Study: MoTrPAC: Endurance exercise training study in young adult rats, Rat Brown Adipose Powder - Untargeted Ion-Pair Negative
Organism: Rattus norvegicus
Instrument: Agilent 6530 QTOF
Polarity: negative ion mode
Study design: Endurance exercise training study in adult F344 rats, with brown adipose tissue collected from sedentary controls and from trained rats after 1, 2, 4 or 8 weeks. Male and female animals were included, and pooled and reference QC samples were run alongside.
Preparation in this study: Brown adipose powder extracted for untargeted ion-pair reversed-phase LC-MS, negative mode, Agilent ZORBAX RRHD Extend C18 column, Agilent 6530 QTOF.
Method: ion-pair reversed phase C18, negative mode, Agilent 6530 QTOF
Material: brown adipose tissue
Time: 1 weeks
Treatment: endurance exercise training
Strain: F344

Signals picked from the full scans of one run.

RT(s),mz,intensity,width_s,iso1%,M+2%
63,306.040,8.1e3,7,-,-
63,1026.986,7.7e3,7,-,-
63,487.024,7.7e3,6,-,-
63,1123.969,6.5e3,7,-,-
64,1116.948,1.1e4,7,-,-
64,954.934,8.7e3,7,-,-
64,1118.947,7.4e3,6,-,-
64,519.976,5.9e3,6,-,-
64,690.941,5.8e3,6,-,-
64,421.995,4.4e3,6,-,-
64,659.110,3.6e3,6,-,-
65,322.014,1.2e4,7,-,-
65,618.956,9.3e3,6,-,-
65,602.984,5.5e3,7,-,-
67,1044.977,4.3e3,6,-,-
68,354.959,1.1e4,6,-,-
68,814.920,1.0e4,7,-,-
68,813.921,9.8e3,6,-,-
68,896.926,8.8e3,6,-,-
68,879.953,8.6e3,7,-,-
68,912.901,8.0e3,6,-,-
68,601.983,7.6e3,7,-,-
68,732.913,7.4e3,6,-,-
68,634.932,6.8e3,6,-,-
68,962.961,5.8e3,7,-,-
68,1010.882,5.2e3,6,-,-
68,241.004,5.1e3,6,-,-
68,633.059,4.9e3,7,-,-
68,830.893,4.7e3,6,-,-
68,1163.958,4.6e3,7,-,-
74,325.126,1.2e4,8,-,-
74,375.154,5.4e3,3,-,-
74,284.099,4.9e3,3,-,-
74,127.051,4.5e3,4,-,-
75,271.004,7.2e3,8,-,-
75,383.111,5.9e3,4,-,-
75,286.979,4.8e3,3,-,-
76,589.093,1.2e4,4,16,-
76,714.108,7.9e3,3,-,-
76,339.064,3.9e3,7,-,-
76,459.141,3.5e3,5,-,-
77,503.048,4.7e3,4,-,-
77,394.104,3.1e3,9,-,-
77,111.948,3.1e3,9,-,-
77,81.955,2.3e3,8,-,-
78,299.105,8.0e3,4,-,-
78,1140.261,5.7e3,3,-,-
78,304.071,3.8e3,8,-,-
78,791.226,2.9e3,4,-,-
78,666.212,2.9e3,4,-,-
78,223.933,2.3e3,5,-,-
79,466.124,9.6e3,5,21,-
79,622.185,4.9e3,4,-,-
79,468.138,3.2e3,5,-,-
79,89.026,2.4e3,10,-,-
80,310.126,1.2e4,6,15,-
80,291.044,5.3e3,4,-,-
80,385.146,2.3e3,9,-,-
81,785.411,1.2e4,4,-,-
81,523.270,1.2e4,4,-,-
81,366.108,1.1e4,4,-,-
81,708.222,8.0e3,4,-,-
81,118.052,8.0e3,8,-,-
81,174.090,7.6e3,6,-,-
81,166.030,7.0e3,5,-,-
81,910.424,6.6e3,4,-,-
81,714.278,6.5e3,3,-,-
81,131.082,4.6e3,6,-,-
81,157.037,3.8e3,4,-,-
81,298.115,3.8e3,5,-,-
81,1073.396,3.4e3,4,-,-
82,333.179,1.1e4,4,-,-
82,1045.010,9.3e3,5,-,-
82,327.125,8.7e3,5,-,-
82,277.059,6.2e3,5,-,-
82,189.089,4.7e3,5,-,-
82,472.180,4.3e3,4,-,-
82,345.099,3.1e3,4,-,-
83,98.008,8.9e3,4,-,-
83,283.115,7.7e3,5,-,-
83,556.212,7.0e3,3,-,-
83,114.057,4.7e3,5,-,-
83,347.114,3.7e3,4,-,-
83,478.112,2.6e3,5,-,-
83,119.036,2.5e3,11,-,-
84,313.129,1.1e4,3,-,-
84,271.106,4.9e3,8,-,-
84,212.066,3.0e3,4,-,-
84,222.099,2.7e3,5,-,-
85,168.044,1.1e4,15,-,-
85,552.168,9.3e3,3,-,-
85,307.074,6.8e3,6,-,-
85,280.141,4.3e3,3,-,-
85,286.061,3.6e3,12,-,-
85,637.214,3.5e3,5,-,-
85,368.159,3.2e3,7,-,-
85,293.064,3.0e3,7,-,-
85,416.146,2.9e3,4,-,-
85,303.131,2.4e3,6,-,-
86,464.097,1.2e4,16,-,-
86,281.031,1.2e4,6,-,-
86,59.015,9.4e3,17,-,-
86,359.158,5.9e3,4,-,-
86,103.041,4.5e3,5,-,-
86,647.163,4.4e3,6,-,-
86,510.119,4.2e3,4,-,-
86,448.095,4.2e3,6,-,-
86,506.143,3.8e3,14,-,-
86,281.126,3.7e3,5,-,-
86,269.124,3.4e3,7,-,-
86,982.993,2.9e3,21,-,-
86,417.130,2.8e3,8,-,-
86,617.151,2.6e3,6,-,-
86,267.112,2.4e3,5,-,-
86,245.078,2.4e3,6,-,-
86,333.121,2.3e3,4,-,-
86,929.202,2.3e3,14,-,-
87,173.010,9.3e3,10,-,-
87,121.089,6.8e3,8,-,-
87,406.150,5.3e3,5,-,-
87,611.145,4.8e3,7,-,-
87,142.999,4.6e3,11,-,-
87,129.020,4.5e3,11,-,-
87,112.989,4.4e3,9,-,-
87,418.137,3.6e3,8,-,-
87,211.002,3.5e3,5,-,-
87,788.184,3.2e3,5,-,-
87,287.008,3.0e3,20,-,-
87,295.047,2.8e3,10,-,-
87,408.147,2.7e3,7,-,-
87,436.057,2.6e3,9,-,-
87,388.176,2.6e3,9,-,-
87,337.136,2.4e3,6,-,-
87,384.091,2.2e3,6,-,-
88,279.074,1.1e4,10,-,-
88,349.093,5.7e3,8,-,-
88,331.119,5.7e3,8,-,-
88,292.034,4.9e3,11,-,-
88,355.060,4.2e3,12,-,-
88,343.162,4.0e3,6,-,-
88,413.125,3.9e3,9,-,-
88,431.095,3.5e3,9,-,-
88,346.058,3.4e3,19,-,-
88,232.012,2.9e3,10,-,-
88,111.010,2.8e3,7,-,-
88,351.094,2.8e3,6,-,-
88,488.152,2.6e3,5,-,-
88,289.069,2.4e3,9,-,-
88,649.080,2.4e3,14,-,-
88,367.103,2.4e3,5,-,-
89,99.009,6.5e3,9,-,-
89,296.136,4.6e3,11,-,-
89,361.078,2.8e3,10,-,-
89,442.074,2.4e3,9,-,-
90,274.061,8.3e3,10,-,-
90,214.181,3.3e3,17,-,-
90,313.011,2.4e3,12,-,-
90,308.097,2.3e3,6,-,-
90,294.031,2.3e3,9,-,-
90,205.035,2.2e3,10,-,-
91,356.066,4.8e3,8,-,-
91,374.037,4.0e3,11,-,-
92,198.075,7.3e3,13,-,-
92,456.041,3.1e3,12,-,-
92,377.044,3.0e3,9,-,-
94,239.115,5.7e3,13,17,-
94,314.028,5.7e3,15,-,-
94,810.163,2.5e3,14,-,-
95,669.144,3.3e3,13,-,-
95,784.088,2.3e3,14,-,-
96,605.116,6.5e3,9,-,-
96,627.097,5.1e3,15,-,-
96,486.080,3.9e3,15,-,-
96,643.068,3.6e3,10,-,-
96,318.987,3.5e3,17,-,-
96,790.098,2.6e3,8,-,-
96,909.134,2.5e3,9,-,-
97,768.116,3.5e3,9,-,-
97,1050.150,2.2e3,6,-,-
98,222.015,5.0e3,19,-,-
98,460.001,4.4e3,10,-,-
98,379.000,3.9e3,9,-,-
98,806.068,2.8e3,9,-,-
98,585.050,2.3e3,7,-,-
99,444.032,8.3e3,9,-,-
99,466.014,4.0e3,7,32,-
99,337.956,3.6e3,10,-,-
99,239.938,3.2e3,8,-,-
99,607.031,3.2e3,9,-,-
99,255.953,3.1e3,19,-,-
99,601.019,2.6e3,8,-,-
99,623.001,2.5e3,7,-,-
99,336.953,2.3e3,6,-,-
99,385.014,2.3e3,16,-,-
99,481.986,2.3e3,14,-,-
100,383.097,5.6e3,6,-,-
100,298.002,3.4e3,18,-,-
100,474.139,2.6e3,7,-,-
100,333.121,2.3e3,12,-,-
101,319.984,7.0e3,10,-,-
